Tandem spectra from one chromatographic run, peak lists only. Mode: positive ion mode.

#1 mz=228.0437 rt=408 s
- mid: 210.078
- high: 211.130 211.096 186.952 125.097 105.030
- top: 149.058

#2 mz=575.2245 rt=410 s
- low: 532.269 380.666 369.067 367.144 364.319 264.921 264.702 223.864
- mid: 397.115 368.147 365.056 365.025 338.084 337.047 262.118 261.040 233.074 223.047
- high: 366.141 261.106
- top: 365.135 337.099

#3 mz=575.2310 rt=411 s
- mid: 575.231 573.045 537.990 532.271 386.726 367.245 366.140 366.090 365.189 364.930 364.683 324.033 315.039 262.091 259.094 234.021 233.082 233.055
- high: 338.096 261.113
- top: 365.130 337.102

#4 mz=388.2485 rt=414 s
- low: 325.341 314.270 276.098 129.045
- mid: 386.291 276.131 225.024 194.118 167.089
- top: 388.245

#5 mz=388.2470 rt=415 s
- low: 384.071 332.202 330.157 299.053 267.124 233.091 215.069 149.024 107.921
- mid: 276.130
- top: 388.247

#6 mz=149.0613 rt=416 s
- mid: 107.080 105.029 105.010
- top: 149.060

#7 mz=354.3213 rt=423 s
- low: 349.217 342.411 333.264 261.217 236.204 233.083 222.047 147.082 121.070 117.063 99.064 77.004
- mid: 350.309 349.274 329.298 314.294 313.293 251.285 230.144
- high: 332.294
- top: 354.319 331.303

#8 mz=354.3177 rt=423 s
- low: 340.785 338.333 331.201 314.290 293.190 181.108 115.056 111.061 109.056 101.040
- mid: 349.314 333.305 332.267 331.226 313.298 277.168 131.094 129.065 99.066
- high: 332.311
- top: 354.320 331.301

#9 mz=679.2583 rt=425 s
- low: 366.070 365.037 364.971 342.884 338.061 337.979 310.759 272.989 256.831 243.083 159.082
- mid: 367.139 366.138 338.108
- high: 337.103
- top: 365.137

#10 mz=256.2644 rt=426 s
- low: 160.848 123.111 85.096 83.895
- top: 256.262

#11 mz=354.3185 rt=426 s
- mid: 350.316 349.300 336.313 333.299 332.302 332.256 331.224 314.310 313.293 261.226 251.245 240.055 195.137 181.197 143.099 131.094 131.030 125.125 113.054 97.051
- top: 354.316 331.300

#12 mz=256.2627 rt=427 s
- low: 250.911 240.142 237.131 173.060 173.040 163.064 153.108 114.073
- mid: 219.198 203.171 187.031 167.146 109.100
- top: 256.261

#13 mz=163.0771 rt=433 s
- low: 97.001
- high: 105.038
- top: 163.075

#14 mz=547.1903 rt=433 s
- low: 407.030 389.027 337.177 336.996 336.971 257.168 228.926 218.076 120.989
- mid: 432.037 339.099 338.054 338.033 337.053 234.048 233.065
- high: 338.110
- top: 337.107

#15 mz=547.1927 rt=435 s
- low: 545.376 464.938 366.155 354.722 338.226 337.903 337.266 220.837 95.897
- mid: 545.406 339.110 337.022 298.345 295.264 256.836 234.079 233.049 195.062
- high: 338.107
- top: 337.102

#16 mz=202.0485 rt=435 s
- low: 171.311
- mid: 182.040
- top: 202.051

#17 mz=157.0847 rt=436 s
- low: 117.693
- top: 157.082

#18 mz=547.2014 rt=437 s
- low: 545.385 527.497 337.969
- mid: 545.424 545.282 493.320 478.444 478.026 375.163 339.119 338.327 338.048 336.956 336.870 255.091 245.130 233.033 150.050 131.854
- high: 338.116 233.075
- top: 337.102

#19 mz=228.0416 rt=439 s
- low: 211.139
- mid: 211.063
- top: 228.041

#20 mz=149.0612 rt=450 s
- mid: 91.000
- top: 149.061

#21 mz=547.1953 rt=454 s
- low: 520.181 355.150 147.085 133.976
- mid: 545.314 544.412 543.398 527.220 416.324 365.134 339.107 338.123 338.069 337.055 337.021 233.061 183.046
- high: 233.086
- top: 337.108

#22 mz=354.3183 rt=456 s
- low: 350.323 350.273 336.316 332.256 321.282 288.254 209.177 149.103 117.070 97.050 95.089 95.020
- mid: 349.316 333.309 313.289 175.142 147.085 131.087 99.063
- high: 332.306
- top: 354.315 331.302

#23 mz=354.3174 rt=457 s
- low: 351.302 350.360 332.249 332.183 313.231 295.286 149.097 131.082 129.071 127.090 113.138 99.060 97.050 95.018
- mid: 349.309 333.312 332.306 313.295 147.081 117.075
- top: 354.319 331.302

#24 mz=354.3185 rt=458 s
- low: 351.307 350.326 349.328 349.293 333.293 332.242 303.257 193.122 161.100 147.084 131.091 131.053 129.076 115.060 85.092
- mid: 332.304 313.293 117.075 111.114 99.064
- high: 331.304
- top: 354.320

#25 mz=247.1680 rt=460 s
- mid: 124.058
- high: 190.034
- top: 124.090

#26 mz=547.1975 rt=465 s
- low: 492.312 488.352 393.920 356.736 338.653 157.107
- mid: 545.400 543.404 490.352 378.239 365.119 338.060 337.020 276.152 267.136 235.102 234.991 233.080 213.022
- high: 338.106
- top: 337.105

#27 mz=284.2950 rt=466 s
- high: 216.928 163.155
- top: 265.255 210.199 207.178 186.195 177.167 177.130 107.084

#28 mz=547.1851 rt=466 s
- low: 347.220 344.941 336.731 248.280 238.141
- mid: 506.988 434.240 366.156 365.129 349.187 338.103 338.071 337.808 322.100 313.089 291.188 258.813 235.082 233.209 233.065 231.149
- top: 337.108

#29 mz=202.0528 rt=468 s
- top: 161.103 99.028

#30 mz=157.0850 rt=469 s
- mid: 115.934
- top: 157.089

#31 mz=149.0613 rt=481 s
- high: 105.034
- top: 149.061

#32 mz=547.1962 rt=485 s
- low: 545.337 511.255 365.139 360.188 356.201 339.110 331.296 306.207 305.175 291.126 245.119 235.012 225.067 183.065 179.072
- mid: 338.136 338.096 338.045 337.036 233.079 220.881
- top: 337.105

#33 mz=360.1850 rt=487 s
- low: 353.333 243.093
- mid: 358.352 334.300 301.116 165.081 164.079 163.046 105.035
- top: 163.077

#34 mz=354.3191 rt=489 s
- low: 295.283 251.256 159.119 145.105 128.081 117.052 113.065 100.062 99.066 97.103 89.040 79.017 75.015
- mid: 349.321 332.254 314.298 313.290 117.075 107.050
- high: 332.305
- top: 354.316 331.303

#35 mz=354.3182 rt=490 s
- low: 350.304 333.307 331.224 314.287 314.222 251.282 222.048 147.083 147.063 131.092 127.084 113.071 113.029 111.116 100.073 99.066 95.022
- mid: 349.312 332.305 313.292
- top: 354.318 331.304

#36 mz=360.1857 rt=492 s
- low: 338.752 334.370 164.075
- mid: 356.341 266.265 163.047 105.031
- top: 163.078

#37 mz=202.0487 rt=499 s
- mid: 202.117 202.011 201.111 201.075 200.980 200.922
- top: 202.049

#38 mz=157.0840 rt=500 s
- low: 135.173
- mid: 139.108
- top: 157.082

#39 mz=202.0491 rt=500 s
- mid: 87.036
- top: 202.050

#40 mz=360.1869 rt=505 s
- low: 109.959
- mid: 312.935 164.058 163.012 149.063 105.014
- top: 163.074

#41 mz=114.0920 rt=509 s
- mid: 96.077
- top: 114.091

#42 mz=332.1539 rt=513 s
- low: 271.107 134.044
- mid: 315.122 202.885 151.067 150.057 149.032 105.033
- top: 149.061

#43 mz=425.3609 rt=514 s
- low: 406.384 397.104 365.018 317.010 263.832 237.039 144.096
- mid: 423.225 423.180 367.041 365.128 365.100 314.252 267.209 237.242 203.133 198.984 180.990 109.100
- top: 425.355

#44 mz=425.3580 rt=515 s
- low: 423.364 423.150 388.365 369.267 367.145 366.130 366.065 328.207 315.928 294.119 293.107 281.107 238.055 237.056 204.075 126.997
- mid: 365.143 365.105 318.005 219.213 180.979
- top: 425.357

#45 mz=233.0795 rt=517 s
- low: 233.277 232.134
- mid: 233.167 233.038
- top: 233.080

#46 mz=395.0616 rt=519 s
- mid: 393.295 393.252 374.187 339.927 339.811 338.797 338.060 189.009 184.896 177.165 163.024 149.035 122.079 109.081
- high: 377.337 338.114 338.100 337.979 337.046 91.052
- top: 337.117 337.083

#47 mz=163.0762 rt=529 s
- mid: 105.036
- top: 163.077

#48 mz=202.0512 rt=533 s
- mid: 161.072 157.115 141.936 80.994
- top: 202.055

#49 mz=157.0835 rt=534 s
- mid: 134.016 102.095
- top: 157.084

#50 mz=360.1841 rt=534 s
- low: 241.831 164.102 164.078
- mid: 345.086 335.119 283.261 240.998 202.043 190.912 184.876 163.045
- high: 105.032
- top: 163.079

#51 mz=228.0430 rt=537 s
- low: 171.143 158.809
- top: 228.043

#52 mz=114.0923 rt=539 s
- low: 105.276
- mid: 96.072
- top: 114.094

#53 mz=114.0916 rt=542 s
- mid: 96.412
- top: 114.089

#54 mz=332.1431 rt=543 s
- low: 148.956 122.965
- mid: 330.206 330.110 316.134 315.129 280.240 279.165 255.152 208.107 150.041 149.008 105.036
- top: 149.061

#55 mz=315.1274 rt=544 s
- low: 309.701 128.048
- mid: 313.201 299.123 272.097 204.078 150.062 80.952
- top: 149.061

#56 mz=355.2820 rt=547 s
- mid: 353.341 353.096 311.160 293.834 267.034 222.035 186.057
- top: 355.279

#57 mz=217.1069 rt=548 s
- mid: 170.144
- top: 217.108

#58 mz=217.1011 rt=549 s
- mid: 117.062
- top: 217.104

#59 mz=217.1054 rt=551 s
- mid: 215.071 189.105
- top: 217.109

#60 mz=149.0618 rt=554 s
- mid: 149.041 148.087 147.948
- top: 149.061

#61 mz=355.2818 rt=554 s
- low: 85.903
- mid: 353.236 337.019 311.130 293.168 267.201 241.048
- top: 355.287

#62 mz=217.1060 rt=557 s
- mid: 188.072 177.029 176.004 82.932
- top: 217.104

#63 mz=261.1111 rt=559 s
- mid: 192.149
- top: 261.114

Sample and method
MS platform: maXis
Method: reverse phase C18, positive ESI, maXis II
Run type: blank
Data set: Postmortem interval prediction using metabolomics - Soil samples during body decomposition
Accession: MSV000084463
